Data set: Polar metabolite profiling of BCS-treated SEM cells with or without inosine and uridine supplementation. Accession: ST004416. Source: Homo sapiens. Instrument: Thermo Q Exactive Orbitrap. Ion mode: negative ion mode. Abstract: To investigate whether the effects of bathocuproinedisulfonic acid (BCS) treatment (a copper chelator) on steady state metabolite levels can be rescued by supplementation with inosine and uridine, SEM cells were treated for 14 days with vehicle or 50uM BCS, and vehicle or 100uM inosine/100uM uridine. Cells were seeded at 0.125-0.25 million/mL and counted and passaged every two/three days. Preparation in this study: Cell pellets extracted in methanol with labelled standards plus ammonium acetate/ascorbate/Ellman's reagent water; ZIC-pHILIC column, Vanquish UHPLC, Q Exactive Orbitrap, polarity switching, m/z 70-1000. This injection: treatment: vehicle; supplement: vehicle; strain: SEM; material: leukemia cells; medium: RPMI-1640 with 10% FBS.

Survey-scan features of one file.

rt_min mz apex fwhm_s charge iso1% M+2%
4.20 243.990 1.6e6 8 - - -
4.26 201.997 1.7e6 24 - - -
4.26 176.018 1.2e6 6 - - -
4.36 164.019 1.8e6 8 - - -
4.38 88.218 1.2e6 8 - - -
4.41 178.988 1.8e6 26 - - -
4.41 217.982 1.5e6 15 - - -
4.49 167.989 1.8e6 17 - - -
4.53 177.002 1.1e6 16 - - -
4.57 108.004 1.7e6 8 - - -
4.62 306.843 1.7e6 22 - - -
4.62 175.977 1.2e6 18 - - -
4.64 148.995 1.8e6 17 - - -
4.64 108.004 1.7e6 15 - - -
4.64 139.031 1.4e6 14 - - -
4.66 76.748 1.6e6 54 - - -
4.66 138.944 1.5e6 16 - - -
4.68 197.738 1.6e6 23 - - -
4.70 201.997 1.3e6 21 - - -
4.70 146.008 1.2e6 10 - - -
4.74 277.989 1.5e6 7 - - -
4.76 176.985 1.8e6 11 - - -
4.76 246.985 1.2e6 9 - - -
4.80 198.015 1.3e6 31 - - -
4.85 245.971 1.5e6 7 - - -
4.85 175.026 8.2e5 24 - - -
4.87 427.940 1.6e6 17 - - -
4.87 258.028 1.3e6 8 - - -
4.87 228.951 1.0e6 12 - - -
4.87 492.931 9.7e5 22 - - -
4.89 138.003 1.5e6 20 - - -
4.89 155.977 8.0e5 24 - - -
4.89 98.992 5.4e5 7 - - -
4.91 153.989 1.5e6 8 - - -
4.91 428.932 1.3e6 10 - - -
4.91 202.014 8.5e5 12 - - -
4.93 258.096 1.4e6 14 - - -
4.95 394.762 1.8e6 15 - - -
4.95 126.969 1.2e6 10 - - -
4.95 229.975 1.0e6 8 - - -
4.95 167.989 9.1e5 30 - - -
4.97 138.982 1.4e6 18 - - -
4.97 310.977 6.9e5 12 - - -
5.01 169.997 9.6e5 15 - - -
5.03 218.991 8.9e5 8 - - -
5.05 177.002 7.0e5 8 - - -
5.05 148.045 6.0e5 8 - - -
5.05 156.997 5.3e5 12 - - -
5.07 152.986 1.4e6 29 - - -
5.07 153.990 1.2e6 14 - - -
5.07 294.993 8.1e5 28 - - -
5.08 203.083 1.0e6 18 - - -
5.08 707.142 7.7e5 20 - - -
5.08 721.159 7.5e5 21 - - -
5.08 173.007 7.5e5 8 - - -
5.10 154.059 1.1e6 20 - - -
5.10 272.002 1.1e6 28 - - -
5.12 255.233 1.3e6 26 - - -
5.14 277.990 1.2e6 23 - - -
5.16 126.987 4.7e5 10 - - -
5.18 122.989 5.9e5 7 - - -
5.20 822.913 5.9e5 8 - - -
5.22 380.985 6.4e5 49 - - -
5.24 394.915 1.3e6 8 - - -
5.24 257.955 1.2e6 8 - - -
5.24 395.022 7.7e5 7 - - -
5.24 364.991 4.9e5 13 - - -
5.26 138.003 1.6e6 27 - - -
5.26 378.969 7.4e5 8 - - -
5.28 426.953 1.7e6 29 - - -
5.28 813.925 1.5e6 59 - - -
5.28 257.951 1.2e6 12 - - -
5.28 154.982 9.5e5 8 - - -
5.28 108.004 8.8e5 23 - - -
5.28 257.939 5.9e5 8 - - -
5.28 88.218 4.8e5 6 - - -
5.32 258.012 8.0e5 6 - - -
5.35 394.884 5.6e5 9 - - -
5.37 257.874 1.2e6 13 - - -
5.37 188.985 5.9e5 8 - - -
5.37 241.974 5.0e5 14 - - -
5.39 396.934 7.8e5 21 - - -
5.39 283.264 7.0e5 17 - - -
5.41 106.997 1.1e6 6 - - -
5.41 159.031 9.8e5 28 - - -
5.41 426.954 7.6e5 35 - - -
5.41 151.995 3.8e5 10 - - -
5.41 98.994 3.5e5 29 - - -
5.43 395.046 6.2e5 8 - - -
5.43 258.990 4.6e5 16 - - -
5.45 416.947 1.8e6 82 - - -
5.45 377.053 1.7e6 17 - - -
5.45 138.990 9.5e5 8 - - -
5.45 88.107 8.7e5 47 - - -
5.45 88.108 4.3e5 21 - - -
5.47 141.021 1.7e6 17 - - -
5.47 257.870 1.3e6 9 - - -
5.47 707.143 5.7e5 28 - - -
5.51 395.061 5.5e5 10 - - -
5.55 372.958 5.4e5 19 - - -
5.55 138.990 4.7e5 12 - - -
5.57 152.986 9.8e5 17 - - -
5.57 208.986 8.5e5 28 - - -
5.57 721.159 7.4e5 27 - - -
5.57 376.058 3.6e5 12 - - -
5.57 310.977 3.3e5 8 - - -
5.58 127.005 6.2e5 27 - - -
5.58 94.996 3.5e5 8 - - -
5.60 71.014 1.6e6 32 - - -
5.60 395.022 6.5e5 31 - - -
5.60 263.041 4.4e5 23 - - -
5.60 129.023 4.4e5 8 - - -
5.60 596.976 3.0e5 14 - - -
5.60 131.025 2.9e5 20 - - -
5.60 157.124 2.8e5 12 - - -
5.60 148.995 2.4e5 14 - - -
5.62 152.986 9.1e5 34 - - -
5.62 612.991 4.0e5 15 - - -
5.62 396.182 2.8e5 8 - - -
5.64 348.029 4.5e5 22 - - -
5.64 118.016 4.1e5 16 - - -
5.66 94.996 4.6e5 10 - - -
5.66 73.029 3.1e5 27 - - -
5.68 226.997 1.7e6 30 - - -
5.68 101.025 1.6e6 31 - - -
5.68 165.041 9.6e5 31 - - -
5.68 219.015 3.1e5 37 - - -
5.68 232.993 2.8e5 9 - - -
5.68 229.016 2.3e5 7 - - -
5.70 87.009 1.1e6 15 - - -
5.70 144.003 8.9e5 24 - - -
5.70 393.037 6.1e5 25 - - -
5.70 124.989 5.8e5 24 - - -
5.70 735.174 4.3e5 29 - - -
5.70 384.050 2.8e5 10 - - -
5.70 281.051 2.6e5 13 - - -
5.72 141.021 5.3e5 10 - - -
5.72 228.994 5.1e5 34 - - -
5.72 399.960 2.8e5 22 - - -
5.72 210.983 2.8e5 17 - - -
5.72 166.016 2.2e5 15 - - -
5.74 306.967 6.4e5 27 - - -
5.74 142.016 4.5e5 32 - - -
5.74 108.004 3.5e5 9 - - -
5.74 503.195 3.4e5 10 - - -
5.74 110.026 2.7e5 27 - - -
5.76 83.014 1.7e6 28 - - -
5.76 364.052 1.6e6 12 - - -
5.76 325.185 1.5e6 21 - - -
5.76 154.016 1.2e6 54 - - -
5.76 427.054 1.2e6 8 - - -
5.76 307.048 1.1e6 5 - - -
5.76 425.003 1.0e6 7 - - -
5.76 408.059 1.0e6 6 - - -
5.76 365.036 9.2e5 18 - - -
5.76 407.027 9.0e5 13 - - -
5.76 641.945 8.4e5 8 - - -
5.76 339.200 7.7e5 21 - - -
5.76 626.953 5.9e5 8 - - -
5.76 189.005 4.4e5 22 - - -
5.76 217.016 4.2e5 21 - - -
5.76 517.211 4.2e5 21 - - -
5.76 106.997 3.8e5 9 - - -
5.76 389.053 3.6e5 8 - - -
5.76 608.976 3.5e5 22 - - -
5.78 373.022 9.7e5 32 - - -
5.78 311.168 9.4e5 32 - - -
5.78 112.014 5.1e5 23 - - -
5.78 297.153 3.0e5 18 - - -
5.78 815.922 2.9e5 32 - - -
5.78 277.009 2.7e5 29 - - -
5.80 87.009 1.2e6 5 - - -
5.80 394.762 9.8e5 7 - - -
5.80 229.977 4.5e5 20 - - -
5.80 305.051 1.6e5 10 - - -
5.82 116.073 1.3e6 27 - - -
5.82 390.049 5.2e5 29 - - -
5.82 90.327 1.9e5 12 - - -
5.82 151.994 1.7e5 15 - - -
5.84 197.992 1.3e5 9 - - -
5.85 394.922 7.6e5 17 - - -
5.85 191.040 4.6e5 25 - - -
5.85 585.980 2.6e5 31 - - -
5.87 172.026 6.1e5 29 - - -
5.87 144.031 2.3e5 13 - - -
5.89 760.968 4.6e5 18 - - -
5.89 115.061 3.5e5 21 - - -
5.89 217.021 1.9e5 10 - - -
5.89 145.004 1.5e5 13 - - -
5.89 171.031 1.3e5 12 - - -
5.91 122.087 1.0e6 22 - - -
5.91 394.915 7.0e5 7 - - -
5.93 401.057 5.8e5 18 - - -
5.93 394.884 2.4e5 5 - - -
5.93 139.024 1.6e5 16 - - -
5.93 321.047 1.4e5 13 - - -
5.95 120.071 8.1e5 18 - - -
5.95 555.021 4.3e5 27 - - -
5.95 106.996 2.5e5 15 - - -
5.95 835.908 1.9e5 6 - - -
5.95 292.965 1.8e5 13 - - -
5.95 761.969 1.7e5 10 - - -
5.95 685.013 1.6e5 6 - - -
5.95 395.060 1.4e5 7 - - -
5.95 126.987 1.4e5 7 - - -
5.97 427.940 7.0e5 18 - - -
5.97 245.015 4.3e5 32 - - -
5.97 186.046 2.1e5 8 - - -
5.99 394.752 9.6e5 22 - - -
5.99 382.966 1.6e5 8 - - -
6.01 187.043 5.1e5 23 - - -
6.01 84.332 8.7e4 10 - - -
6.05 330.047 1.6e6 9 - - -
6.05 232.974 1.5e6 5 - - -
6.05 394.757 1.4e6 12 - - -
6.05 200.018 1.2e6 5 - - -
6.05 140.983 1.0e6 5 - - -
6.05 233.982 9.2e5 5 - - -
6.05 231.983 9.0e5 5 - - -
6.05 227.005 8.9e5 5 - - -
6.05 213.992 8.6e5 5 - - -
6.05 199.010 7.9e5 5 - - -
6.05 242.982 7.4e5 5 - - -
6.05 88.107 5.4e5 5 - - -
6.05 394.915 4.7e5 12 - - -
6.05 257.871 4.3e5 7 - - -
6.05 88.108 3.3e5 5 - - -
6.05 256.974 3.3e5 16 - - -
6.05 394.907 3.2e5 16 - - -
6.05 108.004 2.3e5 9 - - -
6.05 88.218 2.2e5 13 - - -
6.05 107.992 2.2e5 9 - - -
6.05 198.015 2.2e5 13 - - -
6.05 169.989 2.1e5 12 - - -
6.05 596.976 2.0e5 9 - - -
6.05 261.974 1.7e5 13 - - -
6.05 306.840 1.5e5 9 - - -
6.05 76.748 1.3e5 14 - - -
6.07 153.990 1.8e5 20 - - -
6.09 75.009 5.5e5 27 - - -
6.09 537.008 2.1e5 18 - - -
6.09 226.013 1.3e5 13 - - -
6.10 154.997 1.6e5 10 - - -
6.10 458.902 1.5e5 23 - - -
6.10 94.996 1.3e5 6 - - -
6.12 138.021 1.8e6 25 - - -
6.12 122.992 1.4e6 6 1 12 -
6.12 106.997 3.0e5 16 - - -
6.12 395.029 2.6e5 14 - - -
6.12 418.943 1.4e5 14 - - -
6.14 294.993 3.4e5 28 - - -
6.14 417.950 2.3e5 30 - - -
6.16 834.904 6.4e5 34 - - -
6.16 320.062 3.8e5 20 - - -
6.16 850.878 1.5e5 10 - - -
6.16 322.980 1.1e5 8 - - -
6.18 355.052 1.0e6 10 1 10 -
6.18 201.026 7.7e5 21 - - -
6.18 71.014 6.5e5 9 - - -
6.18 395.180 4.1e5 5 - - -
6.18 302.052 3.8e5 17 - - -
6.18 337.042 3.1e5 17 - - -
6.18 381.048 2.5e5 21 - - -
6.18 345.025 1.4e5 8 - - -
6.18 389.017 9.3e4 10 - - -
6.20 261.042 5.1e5 7 - - -
6.20 293.032 1.9e5 6 - - -
6.20 154.964 1.9e5 6 - - -
6.22 247.027 1.2e6 6 - - -
6.22 173.027 1.0e6 7 - - -
6.22 158.015 6.1e5 6 - - -
6.22 291.036 5.9e5 22 - - -
6.22 382.965 3.9e5 19 - - -
6.22 345.064 3.7e5 10 - - -
6.22 389.053 3.7e5 17 - - -
6.22 246.030 3.3e5 5 - - -
6.22 315.035 2.8e5 17 - - -
6.22 291.053 2.1e5 14 - - -
6.22 699.010 1.8e5 20 - - -
6.22 137.037 1.6e5 22 - - -
6.22 520.962 1.5e5 7 - - -
6.22 286.919 1.4e5 14 - - -
6.22 182.995 1.3e5 8 - - -
6.22 359.079 1.3e5 9 - - -
6.22 403.069 1.1e5 7 - - -
6.22 101.005 1.0e5 7 - - -
6.22 113.037 9.5e4 10 - - -
6.22 449.075 8.9e4 12 - - -
6.24 119.036 1.3e6 19 - - -
6.24 365.036 1.1e6 17 - - -
6.24 333.046 9.4e5 16 - - -
6.24 236.005 8.7e5 8 - - -
6.24 287.041 7.6e5 17 - - -
6.24 152.997 7.2e5 17 - - -
6.24 161.010 5.7e5 17 - - -
6.24 288.975 3.5e5 19 - - -
6.24 335.062 3.4e5 16 - - -
6.24 407.064 3.0e5 16 - - -
6.24 172.031 2.4e5 6 - - -
6.24 273.025 2.4e5 16 - - -
6.24 290.032 2.3e5 15 - - -
6.24 175.014 1.7e5 20 - - -
6.24 475.054 1.7e5 7 - - -
6.24 201.982 1.5e5 15 - - -
6.24 151.027 1.5e5 19 - - -
6.24 347.043 1.4e5 19 - - -
6.24 253.032 1.4e5 14 - - -
6.24 217.053 1.4e5 8 - - -
6.24 387.037 1.1e5 12 - - -
6.24 421.078 1.0e5 17 - - -
6.24 202.027 1.0e5 10 - - -
6.24 434.082 7.8e4 6 - - -
6.26 146.047 1.5e6 17 - - -
6.26 187.098 7.7e5 17 - - -
6.26 274.025 6.1e5 15 1 16 56
6.26 113.026 3.6e5 7 - - -
6.26 304.067 1.2e5 15 - - -
6.26 231.015 8.9e4 8 - - -
6.28 189.041 8.1e5 16 - - -
6.28 203.038 6.8e5 13 - - -
6.28 187.026 4.8e5 17 - - -
6.28 465.069 3.3e5 20 - - -
6.28 203.057 3.1e5 19 - - -
6.28 151.062 2.8e5 21 - - -
6.28 431.063 2.7e5 16 - - -
6.28 237.062 2.0e5 19 - - -
6.28 205.036 1.2e5 18 - - -
6.28 140.000 1.1e5 13 - - -
6.28 374.026 1.0e5 10 - - -
6.30 115.005 1.7e6 17 - - -
6.30 231.051 1.4e6 19 - - -
6.30 172.026 6.6e5 23 - - -
6.30 188.026 6.2e5 14 - - -
6.30 469.083 5.2e5 18 - - -
6.30 447.059 3.2e5 19 - - -
6.30 116.037 2.5e5 23 - - -
6.30 233.047 2.4e5 17 - - -
6.30 72.993 1.6e5 42 - - -
6.30 152.986 1.5e5 29 - - -
6.30 375.038 1.4e5 12 - - -
6.30 201.114 1.1e5 15 - - -
6.30 174.042 1.1e5 7 - - -
6.30 121.001 1.1e5 22 - - -
6.30 573.115 8.7e4 13 - - -
6.32 88.004 6.8e5 7 - - -
6.32 366.986 3.5e5 15 - - -
6.32 121.031 3.2e5 79 - - -
6.32 495.062 2.7e5 17 - - -
6.32 185.010 1.4e5 18 - - -
6.32 303.053 1.2e5 16 - - -
6.32 504.051 1.2e5 10 - - -
6.32 589.994 9.8e4 5 - - -
6.34 149.047 2.4e5 20 - - -
6.34 143.109 1.7e5 36 - - -
6.34 165.998 1.3e5 14 - - -
6.34 134.050 9.8e4 13 - - -
6.34 466.073 7.8e4 10 - - -
6.36 207.052 6.6e5 19 - - -
6.36 389.073 1.8e5 17 - - -
6.36 86.033 1.3e5 43 - - -
6.36 113.993 9.6e4 15 - - -
6.38 304.036 1.7e6 18 - - -
6.38 306.035 7.9e5 17 - - -
6.38 106.024 5.8e5 13 - - -
6.38 293.051 4.7e5 46 - - -
6.38 169.015 3.8e5 23 - - -
6.38 133.016 3.7e5 19 - - -
6.38 203.020 3.4e5 16 - - -
6.38 518.963 2.8e5 14 - - -
6.38 374.078 2.5e5 20 - - -
6.38 189.091 1.9e5 16 - - -
6.38 361.058 1.7e5 16 - - -
6.38 157.027 1.6e5 14 - - -
6.38 630.958 1.5e5 8 - - -
6.38 317.051 1.3e5 17 - - -
6.38 517.100 1.2e5 13 - - -
6.38 470.087 1.1e5 14 - - -
6.39 487.094 9.0e5 16 1 19 -
6.39 276.044 6.5e5 17 1 23 -
6.39 218.036 6.0e5 14 - - -
6.39 405.028 3.2e5 12 - - -
6.39 191.029 3.2e5 17 - - -
6.39 101.061 2.4e5 28 - - -
6.39 199.026 2.2e5 29 - - -
6.39 87.045 2.0e5 30 - - -
6.39 232.055 1.8e5 8 - - -
6.39 137.026 1.7e5 35 - - -
6.39 345.083 1.6e5 23 - - -
6.39 422.075 1.6e5 28 - - -
6.39 190.951 1.5e5 24 - - -
6.39 373.077 1.3e5 17 - - -
6.39 115.041 1.3e5 46 - - -
6.39 397.041 1.2e5 14 - - -
6.39 451.073 1.2e5 8 - - -
6.39 185.046 1.1e5 27 - - -
6.39 159.016 1.1e5 30 - - -
6.39 128.982 9.5e4 28 - - -
6.41 138.987 1.6e6 5 - - -
6.41 460.078 1.1e6 21 - - -
6.41 321.001 1.7e5 20 - - -
